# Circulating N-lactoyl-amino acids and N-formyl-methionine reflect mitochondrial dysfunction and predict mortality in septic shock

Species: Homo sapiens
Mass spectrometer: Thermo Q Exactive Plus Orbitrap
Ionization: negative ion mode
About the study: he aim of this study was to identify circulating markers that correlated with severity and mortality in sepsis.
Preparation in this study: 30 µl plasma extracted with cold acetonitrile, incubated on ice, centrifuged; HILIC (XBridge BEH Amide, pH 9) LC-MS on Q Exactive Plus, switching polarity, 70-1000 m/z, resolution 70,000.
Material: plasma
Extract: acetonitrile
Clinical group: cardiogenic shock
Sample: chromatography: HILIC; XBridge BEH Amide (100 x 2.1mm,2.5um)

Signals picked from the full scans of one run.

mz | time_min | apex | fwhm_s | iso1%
225.060 | 1.46 | 7.9e5 | 5 | 22
297.244 | 1.46 | 6.7e5 | 5 | 19
299.259 | 1.46 | 6.1e5 | 5 | -
197.155 | 1.46 | 5.9e5 | 5 | -
291.125 | 1.46 | 5.2e5 | 5 | 37
271.228 | 1.46 | 4.8e5 | 8 | -
277.145 | 1.46 | 4.0e5 | 4 | -
295.228 | 1.46 | 3.9e5 | 5 | -
79.957 | 1.46 | 3.7e5 | 7 | -
146.061 | 1.46 | 3.6e5 | 5 | -
207.012 | 1.46 | 3.6e5 | 5 | -
206.997 | 1.46 | 3.2e5 | 5 | -
583.256 | 1.46 | 2.9e5 | 5 | 39
415.217 | 1.46 | 2.4e5 | 5 | -
200.174 | 1.46 | 2.3e5 | 4 | -
223.134 | 1.46 | 2.0e5 | 5 | -
130.066 | 1.46 | 1.8e5 | 5 | -
431.317 | 1.46 | 1.6e5 | 5 | -
573.453 | 1.46 | 1.5e5 | 8 | 26
193.090 | 1.46 | 1.5e5 | 5 | -
190.051 | 1.46 | 1.5e5 | 5 | -
313.120 | 1.46 | 1.4e5 | 5 | -
267.197 | 1.46 | 1.0e5 | 14 | -
99.045 | 1.46 | 9.2e4 | 17 | -
203.002 | 1.46 | 8.4e4 | 5 | -
246.992 | 1.46 | 8.3e4 | 5 | -
575.469 | 1.46 | 8.2e4 | 7 | -
303.145 | 1.46 | 8.0e4 | 5 | -
118.030 | 1.46 | 7.5e4 | 8 | -
113.061 | 1.46 | 6.0e4 | 7 | -
127.040 | 1.46 | 4.5e4 | 9 | -
225.070 | 1.48 | 6.7e5 | 6 | 29
283.155 | 1.48 | 5.6e5 | 5 | -
183.103 | 1.48 | 5.1e5 | 6 | -
188.002 | 1.48 | 4.4e5 | 5 | -
173.987 | 1.48 | 4.1e5 | 5 | -
419.208 | 1.48 | 3.7e5 | 5 | 27
329.176 | 1.48 | 3.2e5 | 5 | -
185.155 | 1.48 | 3.0e5 | 5 | -
890.592 | 1.48 | 2.5e5 | 5 | 49
285.171 | 1.48 | 2.3e5 | 5 | -
312.823 | 1.48 | 2.0e5 | 127 | -
293.213 | 1.48 | 1.8e5 | 5 | -
331.122 | 1.48 | 1.4e5 | 6 | -
359.187 | 1.48 | 1.3e5 | 6 | -
219.139 | 1.48 | 1.2e5 | 6 | -
268.997 | 1.48 | 1.2e5 | 7 | -
239.060 | 1.48 | 1.1e5 | 7 | -
300.638 | 1.48 | 1.1e5 | 7 | -
476.248 | 1.48 | 1.1e5 | 5 | -
281.176 | 1.48 | 7.1e4 | 6 | -
242.985 | 1.48 | 6.1e4 | 22 | -
169.087 | 1.48 | 6.1e4 | 8 | -
892.608 | 1.49 | 6.6e5 | 7 | 55
142.051 | 1.49 | 4.7e5 | 8 | -
181.992 | 1.49 | 4.6e5 | 6 | -
852.614 | 1.49 | 3.8e5 | 6 | 53
824.583 | 1.49 | 3.5e5 | 5 | 75
851.595 | 1.49 | 2.4e5 | 9 | -
847.560 | 1.49 | 2.2e5 | 6 | -
850.598 | 1.49 | 2.1e5 | 6 | -
309.171 | 1.49 | 1.5e5 | 8 | -
480.279 | 1.49 | 1.5e5 | 6 | -
79.981 | 1.49 | 1.5e5 | 6 | -
149.134 | 1.49 | 1.3e5 | 5 | -
237.186 | 1.49 | 1.2e5 | 8 | -
329.153 | 1.49 | 1.1e5 | 5 | -
79.980 | 1.49 | 9.2e4 | 7 | -
473.364 | 1.49 | 8.5e4 | 8 | -
96.067 | 1.49 | 8.3e4 | 5 | -
112.041 | 1.49 | 7.3e4 | 46 | -
226.068 | 1.49 | 5.7e4 | 8 | -
200.039 | 1.51 | 4.6e5 | 8 | -
192.981 | 1.51 | 4.0e5 | 9 | -
221.155 | 1.51 | 3.9e5 | 7 | -
826.598 | 1.51 | 2.7e5 | 8 | -
331.192 | 1.51 | 1.7e5 | 6 | -
93.401 | 1.51 | 1.7e5 | 6 | -
404.208 | 1.51 | 1.5e5 | 6 | -
220.147 | 1.51 | 1.4e5 | 5 | -
849.578 | 1.51 | 1.4e5 | 7 | -
155.083 | 1.51 | 1.3e5 | 6 | -
282.208 | 1.51 | 7.3e4 | 6 | -
213.078 | 1.51 | 6.0e4 | 6 | -
774.544 | 1.53 | 6.1e5 | 6 | 40
236.106 | 1.53 | 4.8e5 | 7 | -
838.560 | 1.53 | 4.7e5 | 6 | 46
772.529 | 1.53 | 4.5e5 | 6 | 62
823.561 | 1.53 | 4.4e5 | 8 | -
431.208 | 1.53 | 3.4e5 | 5 | -
199.063 | 1.53 | 2.6e5 | 9 | -
827.596 | 1.53 | 2.5e5 | 10 | -
239.165 | 1.53 | 2.4e5 | 9 | -
499.234 | 1.53 | 2.2e5 | 5 | -
135.056 | 1.53 | 2.1e5 | 13 | -
445.333 | 1.53 | 1.9e5 | 7 | -
593.479 | 1.53 | 1.2e5 | 8 | -
211.046 | 1.53 | 9.4e4 | 5 | -
214.088 | 1.53 | 6.7e4 | 5 | -
799.561 | 1.55 | 7.6e5 | 7 | 43
107.038 | 1.55 | 7.3e5 | 7 | -
738.508 | 1.55 | 6.5e5 | 5 | 32
605.406 | 1.55 | 6.3e5 | 6 | 43
591.391 | 1.55 | 5.3e5 | 6 | 47
191.108 | 1.55 | 3.9e5 | 9 | -
790.536 | 1.55 | 3.6e5 | 6 | 46
173.072 | 1.55 | 3.6e5 | 8 | -
284.223 | 1.55 | 3.5e5 | 6 | -
385.169 | 1.55 | 3.0e5 | 12 | 26
147.118 | 1.55 | 3.0e5 | 7 | -
814.560 | 1.55 | 2.8e5 | 6 | 49
299.150 | 1.55 | 2.8e5 | 7 | -
149.048 | 1.55 | 2.7e5 | 6 | -
720.498 | 1.55 | 2.6e5 | 5 | -
412.286 | 1.55 | 2.6e5 | 7 | -
151.053 | 1.55 | 2.4e5 | 6 | -
776.557 | 1.55 | 2.2e5 | 5 | -
239.129 | 1.55 | 2.1e5 | 8 | -
90.734 | 1.55 | 2.1e5 | 7 | -
368.281 | 1.55 | 1.4e5 | 5 | -
830.592 | 1.55 | 1.2e5 | 7 | -
225.113 | 1.55 | 1.1e5 | 7 | -
736.529 | 1.55 | 1.1e5 | 5 | -
197.049 | 1.55 | 9.1e4 | 10 | -
93.848 | 1.55 | 6.8e4 | 5 | -
140.035 | 1.55 | 6.3e4 | 15 | -
222.992 | 1.55 | 6.1e4 | 7 | -
293.630 | 1.55 | 6.0e4 | 5 | -
205.123 | 1.55 | 5.9e4 | 7 | -
99.009 | 1.55 | 4.8e4 | 7 | -
429.301 | 1.57 | 7.6e5 | 7 | 28
216.034 | 1.57 | 6.2e5 | 7 | -
180.103 | 1.57 | 3.4e5 | 6 | -
342.265 | 1.57 | 2.6e5 | 5 | -
742.539 | 1.57 | 2.4e5 | 5 | 64
225.008 | 1.57 | 2.3e5 | 7 | -
280.612 | 1.57 | 2.1e5 | 6 | 43
740.523 | 1.57 | 2.1e5 | 5 | -
171.012 | 1.57 | 1.5e5 | 6 | -
134.025 | 1.57 | 7.9e4 | 8 | -
517.390 | 1.57 | 7.2e4 | 6 | -
84.951 | 1.59 | 7.6e5 | 3 | -
246.075 | 1.59 | 5.8e5 | 7 | 24
167.020 | 1.59 | 4.9e5 | 6 | -
227.997 | 1.59 | 4.1e5 | 7 | -
167.035 | 1.59 | 4.0e5 | 5 | -
215.165 | 1.59 | 2.7e5 | 7 | -
315.254 | 1.59 | 2.6e5 | 6 | -
225.125 | 1.59 | 1.7e5 | 6 | -
203.997 | 1.59 | 1.4e5 | 10 | -
387.185 | 1.59 | 1.2e5 | 6 | -
828.599 | 1.59 | 1.1e5 | 12 | -
152.986 | 1.59 | 1.1e5 | 6 | -
286.622 | 1.59 | 9.7e4 | 6 | -
201.114 | 1.59 | 9.0e4 | 8 | -
489.359 | 1.59 | 7.0e4 | 7 | -
509.289 | 1.61 | 7.8e5 | 3 | 26
163.040 | 1.61 | 7.8e5 | 6 | -
253.145 | 1.61 | 7.8e5 | 6 | -
148.040 | 1.61 | 7.1e5 | 5 | -
107.050 | 1.61 | 7.1e5 | 6 | -
577.375 | 1.61 | 6.1e5 | 6 | 32
101.025 | 1.61 | 6.1e5 | 7 | -
199.098 | 1.61 | 5.7e5 | 5 | -
151.040 | 1.61 | 5.4e5 | 6 | -
163.076 | 1.61 | 5.2e5 | 10 | 14
232.060 | 1.61 | 4.4e5 | 8 | 27
431.317 | 1.61 | 4.3e5 | 6 | 32
248.097 | 1.61 | 4.0e5 | 3 | -
221.082 | 1.61 | 3.8e5 | 5 | -
201.150 | 1.61 | 3.7e5 | 6 | -
283.025 | 1.61 | 3.7e5 | 5 | -
280.623 | 1.61 | 3.4e5 | 5 | 32
271.120 | 1.61 | 3.3e5 | 5 | -
483.273 | 1.61 | 2.9e5 | 3 | -
621.401 | 1.61 | 2.7e5 | 6 | 45
155.108 | 1.61 | 2.3e5 | 6 | -
200.072 | 1.61 | 2.3e5 | 3 | -
224.971 | 1.61 | 2.2e5 | 8 | -
311.223 | 1.61 | 2.1e5 | 7 | -
287.223 | 1.61 | 1.7e5 | 9 | -
91.056 | 1.61 | 1.7e5 | 3 | -
417.286 | 1.61 | 1.7e5 | 5 | -
403.270 | 1.61 | 1.4e5 | 5 | -
127.051 | 1.61 | 1.4e5 | 6 | -
537.416 | 1.61 | 1.3e5 | 6 | -
313.239 | 1.61 | 1.3e5 | 7 | -
883.534 | 1.61 | 1.3e5 | 5 | -
247.155 | 1.61 | 1.2e5 | 9 | -
607.385 | 1.61 | 1.2e5 | 5 | -
301.166 | 1.61 | 9.5e4 | 6 | -
383.292 | 1.61 | 9.1e4 | 5 | -
243.197 | 1.61 | 8.4e4 | 12 | -
217.062 | 1.61 | 6.9e4 | 9 | -
847.622 | 1.61 | 6.5e4 | 12 | -
126.020 | 1.61 | 6.4e4 | 14 | -
265.075 | 1.61 | 6.4e4 | 12 | -
282.252 | 1.61 | 5.9e4 | 8 | -
267.091 | 1.61 | 5.6e4 | 16 | -
115.004 | 1.61 | 5.2e4 | 12 | -
255.114 | 1.61 | 5.0e4 | 12 | -
820.559 | 1.61 | 4.4e4 | 14 | -
465.286 | 1.63 | 7.8e5 | 5 | 29
98.025 | 1.63 | 7.5e5 | 9 | -
202.051 | 1.63 | 7.3e5 | 6 | 10
89.025 | 1.63 | 6.3e5 | 17 | -
759.566 | 1.63 | 6.1e5 | 6 | 40
183.103 | 1.63 | 5.9e5 | 7 | -
761.581 | 1.63 | 5.9e5 | 6 | 45
227.202 | 1.63 | 5.2e5 | 6 | 14
108.046 | 1.63 | 5.0e5 | 12 | -
637.396 | 1.63 | 4.1e5 | 5 | 47
113.036 | 1.63 | 4.0e5 | 6 | -
507.273 | 1.63 | 3.4e5 | 5 | 30
211.134 | 1.63 | 3.4e5 | 5 | -
411.203 | 1.63 | 2.9e5 | 5 | -
166.041 | 1.63 | 2.7e5 | 5 | -
857.518 | 1.63 | 2.4e5 | 5 | -
173.118 | 1.63 | 2.3e5 | 7 | -
134.895 | 1.63 | 2.3e5 | 6 | -
593.370 | 1.63 | 2.2e5 | 5 | -
178.051 | 1.63 | 2.2e5 | 7 | -
861.550 | 1.63 | 2.2e5 | 5 | 53
209.118 | 1.63 | 2.2e5 | 13 | -
199.134 | 1.63 | 2.0e5 | 5 | -
833.519 | 1.63 | 1.8e5 | 5 | -
733.550 | 1.63 | 1.8e5 | 5 | -
248.023 | 1.63 | 1.7e5 | 11 | -
329.234 | 1.63 | 1.6e5 | 8 | -
471.333 | 1.63 | 1.6e5 | 5 | -
208.977 | 1.63 | 1.4e5 | 8 | -
425.201 | 1.63 | 1.3e5 | 5 | -
233.067 | 1.63 | 1.3e5 | 3 | -
447.297 | 1.63 | 1.3e5 | 6 | -
128.035 | 1.63 | 1.3e5 | 15 | -
315.127 | 1.63 | 1.2e5 | 5 | -
181.087 | 1.63 | 1.2e5 | 8 | -
385.239 | 1.63 | 1.2e5 | 5 | -
787.597 | 1.63 | 9.8e4 | 5 | -
249.008 | 1.63 | 8.2e4 | 8 | -
149.024 | 1.63 | 7.8e4 | 5 | -
744.566 | 1.63 | 7.8e4 | 5 | -
205.062 | 1.63 | 7.2e4 | 6 | -
85.030 | 1.65 | 2.6e5 | 15 | -
538.352 | 1.65 | 2.3e5 | 5 | -
211.059 | 1.65 | 2.2e5 | 16 | -
225.186 | 1.65 | 1.5e5 | 6 | -
496.094 | 1.65 | 1.4e5 | 5 | -
423.240 | 1.65 | 1.2e5 | 6 | -
496.274 | 1.65 | 1.1e5 | 7 | -
430.296 | 1.65 | 1.1e5 | 5 | -
222.114 | 1.65 | 1.0e5 | 6 | -
156.013 | 1.65 | 1.0e5 | 49 | -
207.067 | 1.65 | 9.3e4 | 6 | -
127.015 | 1.65 | 9.2e4 | 8 | -
464.314 | 1.65 | 9.0e4 | 6 | -
122.025 | 1.65 | 8.9e4 | 91 | -
869.676 | 1.65 | 6.9e4 | 9 | -
733.431 | 1.65 | 6.6e4 | 5 | -
565.363 | 1.67 | 8.1e5 | 6 | 25
626.347 | 1.67 | 3.8e5 | 6 | 33
273.063 | 1.67 | 3.1e5 | 9 | 13
652.421 | 1.67 | 1.8e5 | 6 | -
136.040 | 1.67 | 1.7e5 | 22 | -
125.036 | 1.67 | 1.6e5 | 8 | -
584.358 | 1.67 | 1.3e5 | 6 | -
508.340 | 1.67 | 1.3e5 | 6 | -
247.083 | 1.67 | 1.0e5 | 12 | -
253.135 | 1.67 | 9.6e4 | 6 | -
197.082 | 1.67 | 8.6e4 | 12 | -
297.125 | 1.67 | 7.6e4 | 6 | -
528.281 | 1.67 | 6.7e4 | 13 | -
481.281 | 1.69 | 7.4e5 | 7 | 25
397.223 | 1.69 | 6.7e5 | 6 | 24
563.347 | 1.69 | 5.1e5 | 6 | 26
604.363 | 1.69 | 4.2e5 | 6 | 26
585.331 | 1.69 | 2.7e5 | 6 | 27
487.328 | 1.69 | 2.5e5 | 7 | 32
585.353 | 1.69 | 2.3e5 | 7 | -
120.046 | 1.69 | 2.3e5 | 18 | -
255.621 | 1.69 | 2.2e5 | 5 | -
460.219 | 1.69 | 1.9e5 | 6 | -
129.064 | 1.69 | 1.1e5 | 14 | -
605.323 | 1.69 | 9.6e4 | 5 | -
187.098 | 1.69 | 8.6e4 | 25 | -
650.405 | 1.69 | 7.4e4 | 5 | -
211.097 | 1.69 | 6.7e4 | 6 | -
245.140 | 1.69 | 4.5e4 | 33 | -
114.039 | 1.69 | 4.0e4 | 8 | -
153.031 | 1.69 | 3.7e4 | 21 | -
169.087 | 1.69 | 3.4e4 | 6 | -
524.089 | 1.71 | 5.0e5 | 6 | 24
624.388 | 1.71 | 4.3e5 | 7 | 32
568.362 | 1.71 | 3.5e5 | 6 | 27
510.253 | 1.71 | 2.5e5 | 5 | 22
583.338 | 1.71 | 1.8e5 | 7 | -
648.389 | 1.71 | 1.6e5 | 6 | 32
436.284 | 1.71 | 1.5e5 | 5 | -
504.309 | 1.71 | 1.5e5 | 6 | -
566.385 | 1.71 | 1.2e5 | 6 | -
600.331 | 1.71 | 1.1e5 | 6 | -
544.277 | 1.71 | 1.1e5 | 6 | -
300.200 | 1.71 | 1.0e5 | 5 | -
705.400 | 1.71 | 9.4e4 | 5 | -
409.236 | 1.71 | 8.8e4 | 6 | -
506.325 | 1.71 | 8.4e4 | 5 | -
564.332 | 1.71 | 8.4e4 | 5 | -
653.392 | 1.71 | 8.2e4 | 8 | -
502.293 | 1.71 | 7.4e4 | 5 | -
526.293 | 1.71 | 6.5e4 | 6 | -
220.887 | 1.71 | 3.6e4 | 20 | -
328.162 | 1.73 | 8.1e5 | 6 | 34
500.279 | 1.73 | 7.7e5 | 6 | 22
552.331 | 1.73 | 5.5e5 | 6 | 29
524.279 | 1.73 | 5.3e5 | 6 | 29
540.331 | 1.73 | 4.6e5 | 6 | 26
177.041 | 1.73 | 4.1e5 | 12 | -
581.321 | 1.73 | 4.0e5 | 7 | 30
512.250 | 1.73 | 3.7e5 | 5 | 29
255.632 | 1.73 | 2.2e5 | 6 | -
576.331 | 1.73 | 1.2e5 | 6 | -
475.328 | 1.73 | 1.2e5 | 8 | -
566.347 | 1.73 | 1.0e5 | 6 | -
530.301 | 1.73 | 9.0e4 | 5 | -
197.155 | 1.73 | 9.0e4 | 6 | -
555.305 | 1.73 | 7.9e4 | 5 | -
482.078 | 1.73 | 3.8e4 | 5 | -
843.552 | 1.73 | 3.7e4 | 8 | -
478.295 | 1.75 | 4.0e5 | 7 | 26
540.367 | 1.75 | 1.6e5 | 6 | -
535.315 | 1.75 | 9.4e4 | 5 | -
476.278 | 1.77 | 6.1e5 | 7 | 24
182.040 | 1.77 | 1.4e5 | 4 | -
510.073 | 1.77 | 8.7e4 | 5 | -
110.958 | 1.77 | 5.1e4 | 11 | -
512.070 | 1.77 | 4.6e4 | 9 | -
452.279 | 1.79 | 4.2e5 | 7 | 22
819.552 | 1.79 | 7.1e4 | 11 | -
161.914 | 1.79 | 6.5e4 | 11 | -
847.583 | 1.79 | 5.1e4 | 7 | -
526.315 | 1.81 | 2.6e5 | 7 | 29
263.023 | 1.81 | 2.0e5 | 14 | -
153.019 | 1.81 | 1.2e5 | 14 | -
214.033 | 1.81 | 9.3e4 | 7 | -
162.940 | 1.81 | 8.1e4 | 9 | -
127.076 | 1.81 | 7.5e4 | 37 | -
191.056 | 1.81 | 7.2e4 | 12 | -
281.101 | 1.81 | 5.2e4 | 6 | -
426.214 | 1.81 | 4.6e4 | 6 | -
109.030 | 1.81 | 3.5e4 | 23 | -
885.550 | 1.83 | 2.0e5 | 6 | 55
209.082 | 1.83 | 1.4e5 | 11 | -
760.570 | 1.83 | 1.0e5 | 8 | -
411.203 | 1.83 | 1.0e5 | 6 | -
544.043 | 1.83 | 8.9e4 | 6 | -
216.078 | 1.83 | 7.7e4 | 17 | -
169.018 | 1.83 | 6.5e4 | 12 | -
92.051 | 1.83 | 6.1e4 | 20 | -
546.039 | 1.83 | 5.1e4 | 5 | -
430.296 | 1.83 | 3.5e4 | 14 | -
114.020 | 1.85 | 8.2e5 | 11 | 5
162.056 | 1.85 | 5.3e5 | 14 | 9
117.030 | 1.85 | 2.4e5 | 11 | -
172.088 | 1.85 | 7.9e4 | 14 | -
80.965 | 1.85 | 6.3e4 | 13 | -
861.550 | 1.85 | 5.0e4 | 6 | -
257.070 | 1.85 | 4.6e4 | 18 | -
857.519 | 1.85 | 4.3e4 | 6 | -
101.981 | 1.85 | 4.1e4 | 13 | -
744.566 | 1.85 | 3.5e4 | 6 | -
139.076 | 1.85 | 3.4e4 | 20 | -
398.124 | 1.85 | 3.3e4 | 11 | -
96.960 | 1.85 | 3.3e4 | 19 | -
240.036 | 1.85 | 3.1e4 | 8 | -
394.056 | 1.87 | 6.0e5 | 8 | 14
179.058 | 1.87 | 4.7e5 | 17 | -
234.041 | 1.87 | 3.9e5 | 15 | 13
268.998 | 1.87 | 1.6e5 | 13 | -
171.103 | 1.87 | 1.5e5 | 47 | -
496.094 | 1.87 | 1.0e5 | 8 | -
203.129 | 1.87 | 8.6e4 | 14 | -
202.062 | 1.87 | 7.4e4 | 11 | -
231.089 | 1.87 | 7.3e4 | 11 | -
295.045 | 1.87 | 6.6e4 | 12 | -
132.868 | 1.87 | 5.0e4 | 12 | -
328.232 | 1.87 | 4.6e4 | 6 | -
154.051 | 1.87 | 4.3e4 | 19 | -
463.307 | 1.87 | 4.2e4 | 23 | -
283.086 | 1.87 | 3.6e4 | 5 | -
169.048 | 1.87 | 3.6e4 | 8 | -
387.254 | 1.87 | 3.5e4 | 6 | -
220.976 | 1.87 | 3.4e4 | 11 | -
833.519 | 1.87 | 3.2e4 | 7 | -
133.992 | 1.89 | 5.8e5 | 13 | 3
213.044 | 1.89 | 3.9e5 | 10 | -
134.007 | 1.89 | 3.9e5 | 16 | 7
397.223 | 1.89 | 2.5e5 | 26 | 25
331.061 | 1.89 | 1.7e5 | 12 | 14
88.012 | 1.89 | 1.1e5 | 11 | -
149.061 | 1.89 | 9.0e4 | 19 | -
